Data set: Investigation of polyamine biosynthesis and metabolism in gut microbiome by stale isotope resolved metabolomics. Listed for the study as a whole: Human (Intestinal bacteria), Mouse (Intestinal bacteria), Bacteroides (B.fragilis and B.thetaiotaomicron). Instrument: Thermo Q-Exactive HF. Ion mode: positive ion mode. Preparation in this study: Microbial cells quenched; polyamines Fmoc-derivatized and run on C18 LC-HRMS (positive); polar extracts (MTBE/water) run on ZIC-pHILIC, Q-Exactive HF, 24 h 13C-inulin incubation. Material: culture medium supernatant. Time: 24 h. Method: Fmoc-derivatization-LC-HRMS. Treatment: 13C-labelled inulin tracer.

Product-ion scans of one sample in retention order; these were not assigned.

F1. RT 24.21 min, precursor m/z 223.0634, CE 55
51.384	71
58.474	66
68.994	86
75.822	80
90.545	78
146.792	100

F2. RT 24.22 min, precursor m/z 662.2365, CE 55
73.100	68
147.842	79
151.814	82
309.084	87
538.746	95
567.007	97
632.456	100

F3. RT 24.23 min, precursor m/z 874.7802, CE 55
61.940	68
281.997	96
461.290	85
470.408	100

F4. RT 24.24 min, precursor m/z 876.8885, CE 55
124.945	75
208.815	88
229.015	84
241.875	76
324.253	84
779.320	100

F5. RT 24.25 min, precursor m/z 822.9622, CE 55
62.640	81
74.863	100
101.829	81
147.991	96
390.195	94

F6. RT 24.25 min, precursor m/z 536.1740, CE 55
138.155	75
158.195	83
219.931	100
254.298	87

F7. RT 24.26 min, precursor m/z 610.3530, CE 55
54.788	98
63.113	80
84.314	83
84.947	89
266.309	100
314.669	89

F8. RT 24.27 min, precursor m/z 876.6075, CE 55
63.149	74
77.141	86
108.740	89
132.190	85
248.662	80
402.259	92
488.340	100

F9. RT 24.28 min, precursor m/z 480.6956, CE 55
88.103	72
210.163	72
265.825	86
392.903	100

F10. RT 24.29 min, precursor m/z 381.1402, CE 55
54.072	73
81.996	92
164.183	84
196.128	93
217.171	82
324.330	100

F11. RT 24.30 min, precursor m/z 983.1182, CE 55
72.429	87
76.875	88
77.804	90
79.822	88
90.748	88
222.066	100

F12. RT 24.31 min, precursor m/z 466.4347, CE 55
52.597	70
55.247	77
55.794	73
61.492	85
63.493	81
67.347	70
68.739	67
76.244	100
124.084	86
130.593	90
192.872	83
264.817	92

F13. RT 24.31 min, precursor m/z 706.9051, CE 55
63.928	71
129.163	92
285.874	97
582.036	100

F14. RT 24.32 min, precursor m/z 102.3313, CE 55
54.056	98
57.282	80
69.077	87
72.148	100
73.130	92
85.420	99

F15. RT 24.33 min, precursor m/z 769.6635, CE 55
121.873	77
271.264	78
271.902	73
277.037	92
317.013	100
412.429	94
597.310	87
650.875	80

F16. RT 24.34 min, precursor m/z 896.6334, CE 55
62.551	66
103.421	77
115.750	74
150.601	83
185.571	86
189.269	71
318.829	100
447.904	78

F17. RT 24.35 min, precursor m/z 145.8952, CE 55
54.691	65
60.626	84
77.661	84
90.530	100
140.245	78

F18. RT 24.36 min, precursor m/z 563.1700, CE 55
335.811	97
400.431	100
409.164	86
443.114	92

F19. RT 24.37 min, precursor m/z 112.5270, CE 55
63.905	75
76.493	84
78.317	100
79.111	92
91.987	98
107.224	86
109.348	86

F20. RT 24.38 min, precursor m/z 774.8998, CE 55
54.035	73
58.048	73
59.002	78
63.964	79
209.152	89
641.821	100

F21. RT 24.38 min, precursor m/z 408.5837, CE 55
91.923	82
98.089	85
155.925	100
340.418	92

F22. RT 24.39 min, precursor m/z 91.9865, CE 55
56.747	73
58.909	74
74.246	100

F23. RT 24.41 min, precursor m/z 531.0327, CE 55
53.855	63
53.959	73
54.090	65
55.436	69
62.706	74
93.425	91
108.436	75
146.755	100
274.502	84
429.354	94

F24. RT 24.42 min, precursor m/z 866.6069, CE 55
62.074	91
109.098	84
133.017	95
150.837	80
335.857	99
479.794	100

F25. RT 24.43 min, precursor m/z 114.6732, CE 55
54.450	82
60.772	90
60.959	89
85.156	91
90.410	100

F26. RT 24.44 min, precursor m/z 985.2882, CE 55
72.482	90
75.293	91
100.841	90
123.098	95
151.487	93
198.431	90
221.274	90
370.225	100

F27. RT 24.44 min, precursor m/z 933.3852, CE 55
126.055	79
165.173	88
478.242	100
669.665	91

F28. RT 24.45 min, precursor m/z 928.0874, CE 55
141.399	86
175.699	70
208.069	67
232.600	83
338.469	88
502.495	93
782.925	100

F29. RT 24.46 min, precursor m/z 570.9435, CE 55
54.838	80
67.538	88
81.361	86
108.733	84
328.085	100

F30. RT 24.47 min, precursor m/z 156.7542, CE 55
53.485	89
67.153	83
68.984	76
130.595	100
152.705	89

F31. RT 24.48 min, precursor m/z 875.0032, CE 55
93.924	98
115.517	86
154.217	83
206.226	82
298.597	96
533.961	100

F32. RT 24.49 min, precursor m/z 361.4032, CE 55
70.905	77
75.965	79
85.878	85
105.075	86
161.836	89
207.993	100

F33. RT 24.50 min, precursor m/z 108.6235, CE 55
51.373	100
84.538	95

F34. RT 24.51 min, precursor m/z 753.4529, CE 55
98.034	81
117.981	90
246.104	84
282.191	87
497.966	100
540.582	89
603.391	96

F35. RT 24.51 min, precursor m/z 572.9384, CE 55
52.864	86
59.386	100
60.952	77
93.033	76
106.200	96
188.412	92
214.325	97

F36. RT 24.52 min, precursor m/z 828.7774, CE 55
81.498	73
94.285	73
156.869	72
369.141	78
705.457	100

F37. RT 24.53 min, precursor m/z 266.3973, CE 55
52.799	68
64.174	74
73.709	73
80.971	77
87.754	75
94.800	86
95.384	75
96.814	77
126.341	90
141.692	93
195.247	100

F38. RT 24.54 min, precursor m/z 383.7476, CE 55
83.730	82
104.340	88
135.285	87
218.644	79
260.997	88
265.066	100

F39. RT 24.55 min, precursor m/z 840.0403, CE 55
138.888	77
344.331	83
599.921	90
733.549	100
738.170	80

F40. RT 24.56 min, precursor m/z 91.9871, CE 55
50.503	88
51.621	87
54.635	87
55.144	91
59.909	89
63.258	86
82.056	100

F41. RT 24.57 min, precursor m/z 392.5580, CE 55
56.359	58
58.713	68
61.790	66
71.421	75
76.957	72
77.207	63
251.541	86
251.571	77
272.670	100
317.943	83

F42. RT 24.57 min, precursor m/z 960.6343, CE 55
71.163	86
109.030	72
115.753	76
185.412	80
542.450	99
849.684	100

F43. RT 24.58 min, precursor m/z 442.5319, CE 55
53.884	74
55.375	70
59.666	84
61.267	80
70.756	91
262.145	86
315.599	100

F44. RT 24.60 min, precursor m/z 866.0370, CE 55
74.059	80
84.930	87
123.142	84
137.973	84
694.290	96
813.800	100

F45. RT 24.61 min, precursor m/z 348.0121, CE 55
59.046	79
59.057	83
59.994	87
91.982	78
110.046	85
317.671	92
325.865	91
328.713	100

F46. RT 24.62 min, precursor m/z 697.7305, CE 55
86.113	88
139.864	100
170.122	98
214.757	95

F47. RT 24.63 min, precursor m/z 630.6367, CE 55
270.779	88
327.196	100
337.670	88
542.999	97

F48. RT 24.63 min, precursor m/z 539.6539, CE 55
77.782	69
85.311	72
129.568	100
199.410	93
209.296	76
280.704	80

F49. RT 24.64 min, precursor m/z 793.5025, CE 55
91.885	91
359.911	95
395.486	92
545.771	100
598.130	96

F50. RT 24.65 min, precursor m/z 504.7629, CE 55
77.220	72
82.566	71
99.719	96
154.769	81
156.619	85
175.070	100
265.441	78
443.728	93

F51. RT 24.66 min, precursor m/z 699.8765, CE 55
135.060	98
330.021	99
363.941	96
580.945	100

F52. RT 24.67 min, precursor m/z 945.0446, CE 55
72.174	85
74.396	100
75.612	87
138.900	93
153.750	87
382.749	98
420.378	98

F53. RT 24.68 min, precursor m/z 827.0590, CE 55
195.986	80
361.158	79
562.230	84
617.724	100
693.998	99

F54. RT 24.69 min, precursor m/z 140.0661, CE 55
59.414	68
61.079	100
61.087	80
105.906	70

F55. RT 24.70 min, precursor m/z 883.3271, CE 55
67.695	62
83.170	80
84.083	84
160.229	83
277.581	100
326.660	95
426.403	80

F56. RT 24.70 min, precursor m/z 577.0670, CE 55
51.540	77
66.792	100
78.306	73
84.616	76
90.677	82
93.477	79
101.643	86
102.874	86
126.801	84
134.947	72
141.479	78
245.611	86

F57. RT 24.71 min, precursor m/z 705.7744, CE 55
52.694	62
83.617	73
84.591	69
84.772	69
99.220	86
172.580	82
220.630	83
264.407	100
452.060	82

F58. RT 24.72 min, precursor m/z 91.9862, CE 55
62.059	76
72.315	90
90.298	100

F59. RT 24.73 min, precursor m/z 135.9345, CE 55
50.349	88
55.806	76
103.006	90
125.551	100

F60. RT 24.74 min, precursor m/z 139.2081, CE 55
51.465	77
53.105	75
53.912	71
60.790	79
72.122	90
73.211	85
74.232	80
75.518	80
79.308	81
79.855	87
83.445	96
104.817	76
115.436	99
126.895	100
